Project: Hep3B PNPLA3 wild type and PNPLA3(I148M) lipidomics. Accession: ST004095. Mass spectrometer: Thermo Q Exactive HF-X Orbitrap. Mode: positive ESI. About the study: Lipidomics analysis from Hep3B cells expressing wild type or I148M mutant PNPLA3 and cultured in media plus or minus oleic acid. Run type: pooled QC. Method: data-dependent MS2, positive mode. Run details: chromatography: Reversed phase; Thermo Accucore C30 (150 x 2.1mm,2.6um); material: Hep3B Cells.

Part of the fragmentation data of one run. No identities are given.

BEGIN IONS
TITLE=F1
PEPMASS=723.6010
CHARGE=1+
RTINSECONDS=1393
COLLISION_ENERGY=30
53.067 39
59.078 41
88.014 52
103.089 40
265.228 43
346.829 49
354.224 43
372.808 45
439.198 51
495.265 204
551.327 144
713.551 46
723.599 999
END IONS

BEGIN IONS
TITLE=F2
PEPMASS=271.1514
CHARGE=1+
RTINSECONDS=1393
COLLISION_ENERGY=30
59.004 51
193.143 55
202.071 54
211.093 77
229.104 143
248.235 49
271.151 999
END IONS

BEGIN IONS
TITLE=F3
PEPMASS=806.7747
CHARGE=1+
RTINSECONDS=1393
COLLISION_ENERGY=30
93.128 235
95.855 275
157.163 216
214.253 999
302.787 281
463.215 238
533.700 260
546.483 238
592.482 233
763.477 243
END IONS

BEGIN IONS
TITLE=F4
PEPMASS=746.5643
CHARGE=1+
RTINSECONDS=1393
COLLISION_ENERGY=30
89.060 37
105.070 58
131.085 39
133.086 31
145.101 31
184.073 22
254.247 21
302.790 36
355.298 101
367.299 63
382.129 23
384.325 999
385.328 99
394.722 19
401.352 312
412.116 20
542.315 22
733.358 22
END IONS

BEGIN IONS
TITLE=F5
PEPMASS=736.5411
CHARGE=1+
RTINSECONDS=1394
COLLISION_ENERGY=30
59.025 123
62.939 114
74.097 999
209.052 120
220.852 126
276.952 116
302.795 376
438.885 149
622.950 121
END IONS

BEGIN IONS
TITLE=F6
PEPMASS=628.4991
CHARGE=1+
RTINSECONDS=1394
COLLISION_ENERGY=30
89.060 837
133.086 539
145.022 266
180.904 287
214.980 999
236.796 308
303.353 336
371.326 301
391.329 351
410.264 280
END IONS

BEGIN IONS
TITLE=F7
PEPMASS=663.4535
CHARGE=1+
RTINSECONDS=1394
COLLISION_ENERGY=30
50.002 47
86.942 41
90.889 41
100.112 238
127.031 48
152.943 59
179.060 50
234.912 47
302.063 48
302.786 71
302.803 51
364.357 278
381.383 999
439.200 127
495.265 361
551.327 97
587.158 50
645.627 124
END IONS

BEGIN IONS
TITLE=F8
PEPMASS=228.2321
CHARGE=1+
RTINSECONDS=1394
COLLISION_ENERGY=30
68.096 35
105.034 73
144.138 42
149.059 535
152.924 36
175.148 42
205.002 43
228.232 999
END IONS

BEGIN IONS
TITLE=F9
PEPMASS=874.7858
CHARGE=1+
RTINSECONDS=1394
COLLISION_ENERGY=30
61.986 253
180.937 225
252.837 251
256.201 217
267.229 255
287.911 244
302.795 999
347.703 232
403.967 233
425.979 289
441.752 215
702.284 280
818.106 257
END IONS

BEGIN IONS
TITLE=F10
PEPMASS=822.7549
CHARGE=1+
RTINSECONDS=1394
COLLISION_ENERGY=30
95.086 872
119.930 779
302.798 999
309.288 857
354.437 812
785.953 826
END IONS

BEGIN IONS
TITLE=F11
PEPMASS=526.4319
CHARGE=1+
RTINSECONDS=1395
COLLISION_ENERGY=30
86.903 236
89.060 999
110.997 260
117.862 295
133.086 750
194.956 228
262.053 242
302.785 572
302.802 264
353.236 248
435.874 229
442.289 244
480.901 252
END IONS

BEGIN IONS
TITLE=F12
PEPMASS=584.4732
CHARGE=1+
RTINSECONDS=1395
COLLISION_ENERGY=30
89.060 614
133.086 519
302.791 999
348.248 206
END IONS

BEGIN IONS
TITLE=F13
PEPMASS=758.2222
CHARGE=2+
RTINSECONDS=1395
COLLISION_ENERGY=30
132.853 293
167.055 379
184.073 999
189.242 260
299.061 565
302.798 766
304.414 268
317.069 260
359.028 604
384.325 401
386.340 298
418.525 288
444.944 323
559.839 299
702.066 369
833.099 306
862.236 275
1344.387 310
END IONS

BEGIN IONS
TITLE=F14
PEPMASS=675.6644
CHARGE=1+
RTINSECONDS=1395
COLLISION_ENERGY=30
57.071 999
61.989 343
71.086 822
85.014 385
85.102 526
119.083 340
208.865 349
302.786 662
581.065 437
END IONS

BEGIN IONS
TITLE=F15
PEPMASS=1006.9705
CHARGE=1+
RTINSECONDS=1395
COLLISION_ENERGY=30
75.883 928
97.102 856
213.890 777
302.781 999
369.030 985
440.005 978
456.045 898
636.534 920
745.918 993
938.854 957
END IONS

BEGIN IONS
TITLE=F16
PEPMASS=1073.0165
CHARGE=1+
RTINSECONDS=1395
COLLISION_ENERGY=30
74.092 521
85.022 495
105.137 655
153.902 521
217.883 552
264.057 559
302.797 999
305.132 551
532.281 614
600.024 525
822.480 611
END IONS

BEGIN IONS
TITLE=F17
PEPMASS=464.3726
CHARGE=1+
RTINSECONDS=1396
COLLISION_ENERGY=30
51.908 170
74.097 243
136.159 158
149.023 196
218.809 193
302.788 999
386.650 189
END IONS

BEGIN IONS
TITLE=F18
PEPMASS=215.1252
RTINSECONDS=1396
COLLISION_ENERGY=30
109.101 247
127.112 75
137.059 137
155.070 184
155.106 114
169.086 103
215.125 999
END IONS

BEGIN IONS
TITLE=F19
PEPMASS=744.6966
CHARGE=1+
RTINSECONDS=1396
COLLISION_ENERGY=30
118.150 84
128.068 89
174.205 87
210.841 999
217.209 104
242.940 103
270.155 93
302.787 187
369.809 84
384.326 272
386.341 154
402.294 90
465.797 94
479.704 91
535.255 83
END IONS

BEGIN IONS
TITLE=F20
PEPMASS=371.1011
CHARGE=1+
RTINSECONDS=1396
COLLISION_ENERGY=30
73.047 679
91.058 771
96.089 273
98.111 268
106.929 290
116.986 265
129.055 388
161.961 271
210.077 349
211.927 396
285.009 999
302.791 455
END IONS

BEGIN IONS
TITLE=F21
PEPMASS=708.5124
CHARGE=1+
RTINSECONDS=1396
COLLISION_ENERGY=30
51.930 200
62.011 285
72.880 203
82.929 205
133.087 199
196.895 204
211.214 205
213.246 999
264.765 217
438.305 252
495.264 719
551.327 292
607.390 259
692.877 233
END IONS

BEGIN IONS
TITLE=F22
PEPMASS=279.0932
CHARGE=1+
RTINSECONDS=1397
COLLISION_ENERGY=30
57.070 38
120.955 40
143.936 34
149.023 230
154.949 32
213.944 73
213.956 107
219.056 50
272.981 36
279.093 999
END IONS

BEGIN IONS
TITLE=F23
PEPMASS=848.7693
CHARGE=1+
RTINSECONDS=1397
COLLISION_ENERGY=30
79.076 511
140.892 445
280.288 518
302.791 999
345.849 499
437.034 520
443.898 500
487.305 612
577.362 454
END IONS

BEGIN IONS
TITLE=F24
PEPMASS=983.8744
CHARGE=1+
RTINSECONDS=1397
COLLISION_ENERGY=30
105.070 50
117.070 34
122.096 25
131.085 41
145.101 30
193.889 14
201.163 16
215.180 15
300.232 13
302.786 40
353.283 21
355.298 117
367.299 39
384.325 999
385.003 14
401.352 292
487.929 16
665.597 26
END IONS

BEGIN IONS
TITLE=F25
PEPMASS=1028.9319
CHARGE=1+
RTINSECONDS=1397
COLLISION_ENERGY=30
72.103 49
117.070 54
186.935 48
208.848 49
302.781 94
302.801 139
355.298 93
372.394 48
384.325 999
385.330 53
401.352 377
704.082 89
795.643 58
END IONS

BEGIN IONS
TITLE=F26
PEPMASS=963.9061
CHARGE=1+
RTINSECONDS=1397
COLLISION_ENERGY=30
100.112 182
109.951 51
112.873 49
171.960 50
213.184 112
213.196 197
241.291 62
302.788 83
305.279 60
364.357 240
381.383 999
436.299 59
531.280 54
534.618 56
624.475 59
645.629 440
707.800 65
891.403 59
END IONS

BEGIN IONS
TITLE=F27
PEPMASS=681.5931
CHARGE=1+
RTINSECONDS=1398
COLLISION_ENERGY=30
79.000 13
79.886 11
100.112 244
105.070 40
122.096 24
145.914 11
302.786 16
364.357 251
381.383 999
384.326 39
400.320 16
645.628 265
670.171 12
END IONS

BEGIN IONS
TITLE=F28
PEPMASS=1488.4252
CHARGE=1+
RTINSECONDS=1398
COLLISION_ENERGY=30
147.116 302
149.132 208
161.132 239
177.957 162
230.770 156
302.787 686
369.350 999
370.353 264
481.480 168
510.958 145
715.142 180
793.835 172
END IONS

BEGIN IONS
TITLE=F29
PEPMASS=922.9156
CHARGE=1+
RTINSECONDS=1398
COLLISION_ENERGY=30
71.086 448
75.095 219
102.911 226
129.168 209
159.913 191
212.911 213
260.199 206
302.794 999
311.739 224
370.233 213
444.888 242
641.189 273
701.596 443
728.169 238
808.390 220
END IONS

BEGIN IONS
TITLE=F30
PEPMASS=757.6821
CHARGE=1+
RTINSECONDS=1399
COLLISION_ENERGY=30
85.044 695
126.971 701
127.122 642
283.149 722
302.784 874
306.081 631
320.180 869
451.187 762
468.052 837
487.907 695
738.408 999
END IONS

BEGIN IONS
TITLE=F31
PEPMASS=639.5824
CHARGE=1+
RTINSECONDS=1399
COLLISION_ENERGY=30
73.983 498
91.092 434
92.976 472
105.070 512
228.864 518
302.783 810
302.800 671
305.300 462
313.842 472
338.850 465
358.222 496
358.309 999
396.484 548
450.801 472
END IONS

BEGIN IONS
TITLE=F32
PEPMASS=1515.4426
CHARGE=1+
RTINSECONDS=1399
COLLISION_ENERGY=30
123.338 99
142.650 91
162.034 102
210.917 197
210.929 999
223.544 96
302.791 313
366.045 100
375.891 107
450.467 106
743.469 109
END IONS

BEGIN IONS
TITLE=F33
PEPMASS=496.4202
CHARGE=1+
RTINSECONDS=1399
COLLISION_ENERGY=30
54.976 209
68.023 201
77.934 187
89.060 470
133.086 350
167.132 209
210.904 436
210.921 999
210.941 211
302.789 387
320.184 228
371.025 232
END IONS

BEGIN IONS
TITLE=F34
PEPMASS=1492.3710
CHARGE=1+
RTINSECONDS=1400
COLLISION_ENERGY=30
159.055 251
159.862 223
233.842 215
302.793 999
361.101 247
389.339 515
459.280 262
572.942 251
677.861 254
701.916 422
760.780 292
1010.282 272
1327.540 295
END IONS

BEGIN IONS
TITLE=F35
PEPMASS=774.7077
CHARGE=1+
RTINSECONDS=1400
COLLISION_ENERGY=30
62.087 37
74.097 999
184.073 49
217.186 30
259.942 31
302.781 61
302.801 57
313.880 34
383.765 33
384.325 138
399.698 30
401.351 39
426.093 31
450.929 30
575.924 38
626.072 40
707.533 35
725.655 40
END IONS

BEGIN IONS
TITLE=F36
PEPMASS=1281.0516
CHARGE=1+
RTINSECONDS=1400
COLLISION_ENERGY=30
92.960 199
109.101 362
133.970 209
147.117 267
182.929 210
197.081 420
211.926 878
211.939 999
302.794 522
369.350 632
482.184 240
553.233 246
728.486 253
816.873 332
939.326 320
1150.986 315
1226.869 296
END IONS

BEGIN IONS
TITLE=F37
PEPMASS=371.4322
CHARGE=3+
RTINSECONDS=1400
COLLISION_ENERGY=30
91.058 609
95.086 350
96.089 461
110.105 384
111.044 341
135.117 468
147.117 919
148.120 728
162.135 570
176.151 486
211.917 999
211.934 387
214.598 478
214.608 537
285.009 903
289.279 437
355.069 623
1060.964 343
END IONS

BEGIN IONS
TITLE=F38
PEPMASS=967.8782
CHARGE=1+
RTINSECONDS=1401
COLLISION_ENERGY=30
105.070 91
157.125 71
159.850 89
190.033 69
256.826 72
302.794 350
355.300 169
384.325 999
386.340 318
394.242 76
401.353 161
504.460 74
590.543 85
702.098 137
END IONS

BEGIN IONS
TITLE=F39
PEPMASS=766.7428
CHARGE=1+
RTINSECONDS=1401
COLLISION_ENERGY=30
66.944 273
83.037 251
93.914 256
152.931 250
156.070 249
179.961 239
286.694 269
302.797 999
688.629 296
701.892 481
744.472 271
END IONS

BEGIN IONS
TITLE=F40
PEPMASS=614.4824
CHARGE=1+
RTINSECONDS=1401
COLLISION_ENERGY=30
54.046 209
55.034 199
89.060 649
133.086 555
214.014 269
214.023 999
220.165 248
267.795 211
279.278 191
299.733 213
302.792 233
356.112 223
END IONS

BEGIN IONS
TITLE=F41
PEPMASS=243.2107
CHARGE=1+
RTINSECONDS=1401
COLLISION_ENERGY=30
95.086 103
107.086 91
121.101 68
133.101 102
135.117 67
141.958 54
147.117 112
149.132 47
151.075 62
154.802 50
161.132 153
187.148 112
196.900 53
210.910 48
213.996 46
214.010 109
226.179 55
243.210 999
END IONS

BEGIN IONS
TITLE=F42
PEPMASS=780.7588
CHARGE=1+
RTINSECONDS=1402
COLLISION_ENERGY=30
69.904 245
152.813 240
183.830 281
213.099 999
331.891 248
396.321 258
646.875 256
752.185 248
END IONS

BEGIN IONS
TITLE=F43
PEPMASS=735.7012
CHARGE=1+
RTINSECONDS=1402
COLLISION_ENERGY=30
81.070 999
95.086 747
149.118 878
178.976 740
302.795 925
345.056 697
427.320 727
END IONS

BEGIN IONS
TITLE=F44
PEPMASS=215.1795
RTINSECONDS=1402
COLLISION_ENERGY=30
56.943 53
109.101 172
119.086 64
127.113 50
133.101 125
135.117 54
137.060 57
145.101 67
155.070 140
155.106 152
159.117 102
169.086 84
173.117 59
173.132 85
187.148 66
215.179 999
END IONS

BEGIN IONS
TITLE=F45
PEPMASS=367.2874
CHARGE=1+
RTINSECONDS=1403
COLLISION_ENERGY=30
58.069 801
62.003 882
302.798 999
308.777 877
END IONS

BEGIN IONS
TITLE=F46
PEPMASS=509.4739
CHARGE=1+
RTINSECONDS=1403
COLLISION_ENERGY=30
58.928 307
84.872 318
95.086 378
280.016 324
302.796 999
313.194 284
509.473 908
END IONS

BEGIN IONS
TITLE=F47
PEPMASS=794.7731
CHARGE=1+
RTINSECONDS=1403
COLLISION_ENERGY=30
60.081 503
125.975 290
161.114 297
254.758 249
287.132 260
302.776 345
302.798 999
341.843 307
360.351 349
504.761 349
702.908 344
791.350 304
END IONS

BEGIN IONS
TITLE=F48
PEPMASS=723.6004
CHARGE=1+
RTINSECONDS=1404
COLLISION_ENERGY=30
62.008 41
98.051 31
199.182 31
285.699 35
424.267 39
431.179 40
439.201 40
456.229 35
495.266 223
551.326 89
674.957 41
706.172 42
723.599 999
END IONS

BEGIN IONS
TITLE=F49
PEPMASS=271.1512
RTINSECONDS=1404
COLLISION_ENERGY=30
92.918 54
271.151 999
END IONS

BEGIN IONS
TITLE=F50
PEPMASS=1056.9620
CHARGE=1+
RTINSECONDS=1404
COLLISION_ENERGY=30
74.097 999
217.932 152
302.796 582
309.783 182
384.325 609
401.351 250
701.288 221
877.233 206
887.317 180
END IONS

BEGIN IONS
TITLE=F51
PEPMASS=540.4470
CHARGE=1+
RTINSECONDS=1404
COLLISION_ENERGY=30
51.059 368
57.921 303
62.086 280
63.914 271
89.060 623
133.086 999
213.855 333
302.791 936
497.821 344
END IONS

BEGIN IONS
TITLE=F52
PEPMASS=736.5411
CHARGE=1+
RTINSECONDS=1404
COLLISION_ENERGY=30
55.940 135
74.097 999
102.133 139
135.152 135
152.148 124
186.152 140
302.793 550
461.193 164
619.443 146
END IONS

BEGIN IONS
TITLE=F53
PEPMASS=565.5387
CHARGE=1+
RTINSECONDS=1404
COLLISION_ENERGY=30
93.037 225
109.101 222
159.842 258
275.945 220
281.294 313
282.279 999
302.786 606
309.325 281
310.310 723
518.824 233
END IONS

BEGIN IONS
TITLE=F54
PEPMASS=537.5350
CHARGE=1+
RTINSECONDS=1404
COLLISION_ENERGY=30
81.070 93
93.037 123
126.023 89
145.821 79
236.887 87
281.295 258
282.278 999
299.305 154
302.784 184
302.804 90
326.310 94
473.897 99
END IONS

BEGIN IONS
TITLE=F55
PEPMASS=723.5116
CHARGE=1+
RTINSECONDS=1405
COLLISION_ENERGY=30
93.093 145
290.846 193
302.795 454
358.337 185
391.767 158
439.201 249
473.819 150
495.264 999
551.328 360
581.884 191
603.306 154
683.075 179
713.142 158
END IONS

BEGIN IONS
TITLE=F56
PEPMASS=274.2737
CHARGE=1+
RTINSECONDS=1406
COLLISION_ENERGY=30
62.071 33
78.027 26
91.016 33
101.915 24
202.111 30
211.001 56
211.012 295
211.026 42
224.856 29
228.829 28
233.078 38
256.177 57
274.273 999
END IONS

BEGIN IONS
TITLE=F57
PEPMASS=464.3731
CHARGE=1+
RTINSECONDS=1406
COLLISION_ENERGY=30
58.010 211
74.097 205
99.858 212
114.901 183
147.924 203
171.138 377
174.982 203
220.029 232
302.795 999
384.137 236
END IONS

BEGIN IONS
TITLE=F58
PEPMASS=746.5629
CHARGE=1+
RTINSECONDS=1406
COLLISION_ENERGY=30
85.102 31
89.060 32
105.070 41
117.070 35
131.085 56
133.086 26
270.169 22
302.788 60
347.733 24
355.299 122
367.299 67
384.325 999
384.354 38
385.328 35
401.352 289
402.358 24
462.931 21
574.518 23
END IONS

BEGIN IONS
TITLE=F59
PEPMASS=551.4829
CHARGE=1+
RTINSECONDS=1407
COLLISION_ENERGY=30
57.071 490
90.898 450
109.101 440
302.782 896
302.802 999
308.732 570
477.791 490
495.264 550
543.886 547
551.483 737
END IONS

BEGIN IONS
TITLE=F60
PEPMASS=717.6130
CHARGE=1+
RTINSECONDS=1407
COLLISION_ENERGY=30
71.086 529
91.888 505
95.086 525
105.070 489
109.101 625
302.783 973
302.800 999
373.277 552
384.324 691
392.786 533
545.605 622
END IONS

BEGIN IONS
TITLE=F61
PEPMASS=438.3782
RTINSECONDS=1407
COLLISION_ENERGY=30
76.893 277
89.060 999
91.054 307
133.086 835
152.960 323
154.024 273
222.750 366
249.793 290
302.795 447
348.386 342
389.858 283
END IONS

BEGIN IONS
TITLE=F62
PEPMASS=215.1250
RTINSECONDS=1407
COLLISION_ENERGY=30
62.007 75
72.045 70
109.101 199
112.081 75
127.112 90
137.096 81
146.968 72
149.101 75
155.070 193
155.106 89
169.086 123
173.132 69
193.967 62
199.957 65
215.125 999
END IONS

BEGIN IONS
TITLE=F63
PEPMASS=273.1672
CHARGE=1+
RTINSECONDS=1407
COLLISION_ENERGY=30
115.947 51
124.882 60
128.012 61
140.935 79
182.985 69
197.836 53
202.765 53
231.101 59
255.174 464
266.791 47
273.167 999
END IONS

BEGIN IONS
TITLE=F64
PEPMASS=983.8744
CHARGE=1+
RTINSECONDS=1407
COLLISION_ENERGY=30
81.937 17
105.070 42
117.070 22
122.096 20
131.085 54
145.101 29
159.116 17
201.162 20
241.733 15
302.787 54
337.288 15
355.299 102
367.299 54
384.325 999
401.352 303
596.145 16
665.596 20
701.209 15
END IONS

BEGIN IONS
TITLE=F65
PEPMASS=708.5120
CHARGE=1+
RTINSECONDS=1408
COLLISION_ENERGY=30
94.891 224
103.920 227
136.138 281
302.793 617
313.063 273
438.401 210
478.002 352
495.265 999
551.326 719
582.153 244
613.338 258
619.845 260
679.412 259
END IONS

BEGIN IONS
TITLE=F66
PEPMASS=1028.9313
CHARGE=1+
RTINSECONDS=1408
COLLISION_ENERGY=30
75.083 49
113.154 50
122.922 50
145.090 51
171.817 50
275.039 50
302.792 315
384.325 999
385.327 81
401.352 389
442.847 58
453.454 55
474.139 54
497.072 56
510.918 57
575.082 63
704.022 79
721.472 60
END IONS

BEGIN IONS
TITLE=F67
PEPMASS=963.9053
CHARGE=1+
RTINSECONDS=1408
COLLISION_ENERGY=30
83.059 68
100.112 284
126.018 81
136.067 70
302.782 290
302.804 201
364.357 281
368.335 85
381.383 999
404.787 74
449.969 72
602.916 91
632.304 80
645.628 618
704.553 98
END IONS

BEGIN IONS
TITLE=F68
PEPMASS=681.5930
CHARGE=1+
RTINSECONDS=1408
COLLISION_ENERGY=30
100.112 282
105.070 22
117.138 19
121.157 11
122.096 20
131.086 12
135.116 11
211.796 36
211.809 46
302.781 14
302.797 18
364.357 219
381.383 999
381.413 13
384.324 31
400.321 16
429.137 11
645.628 303
END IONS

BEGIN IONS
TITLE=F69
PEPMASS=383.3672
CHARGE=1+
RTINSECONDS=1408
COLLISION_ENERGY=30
83.945 308
172.086 317
175.149 318
228.984 331
301.288 958
302.779 606
302.800 999
313.287 684
383.367 899
END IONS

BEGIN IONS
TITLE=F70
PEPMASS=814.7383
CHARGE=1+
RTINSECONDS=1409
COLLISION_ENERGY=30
94.968 213
111.984 156
114.128 999
130.159 251
183.788 165
184.073 188
302.795 514
407.344 184
497.049 208
END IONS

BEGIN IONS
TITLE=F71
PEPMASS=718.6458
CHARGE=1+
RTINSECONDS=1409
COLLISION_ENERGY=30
126.849 145
210.822 162
214.115 245
214.127 419
245.086 132
373.407 169
375.359 189
384.326 999
400.338 161
401.351 353
END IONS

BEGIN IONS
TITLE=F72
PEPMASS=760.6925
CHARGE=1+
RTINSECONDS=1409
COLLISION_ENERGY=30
63.041 291
117.065 297
184.073 999
202.056 290
217.867 317
234.228 315
302.793 361
384.327 765
385.327 513
501.868 321
563.863 270
592.033 304
610.150 355
691.291 340
END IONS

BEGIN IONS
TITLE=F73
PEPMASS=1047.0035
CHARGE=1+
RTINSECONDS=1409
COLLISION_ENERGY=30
173.911 742
180.179 788
182.965 999
217.014 755
222.923 696
302.783 927
321.040 775
370.949 717
375.846 776
375.874 852
449.282 807
671.931 806
END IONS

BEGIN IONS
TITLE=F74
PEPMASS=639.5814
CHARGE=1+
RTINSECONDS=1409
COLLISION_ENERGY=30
60.006 483
61.989 637
90.054 475
129.935 488
159.871 440
188.021 530
197.236 540
214.915 941
214.926 999
302.797 658
323.900 472
358.312 882
406.686 496
416.833 507
565.093 619
END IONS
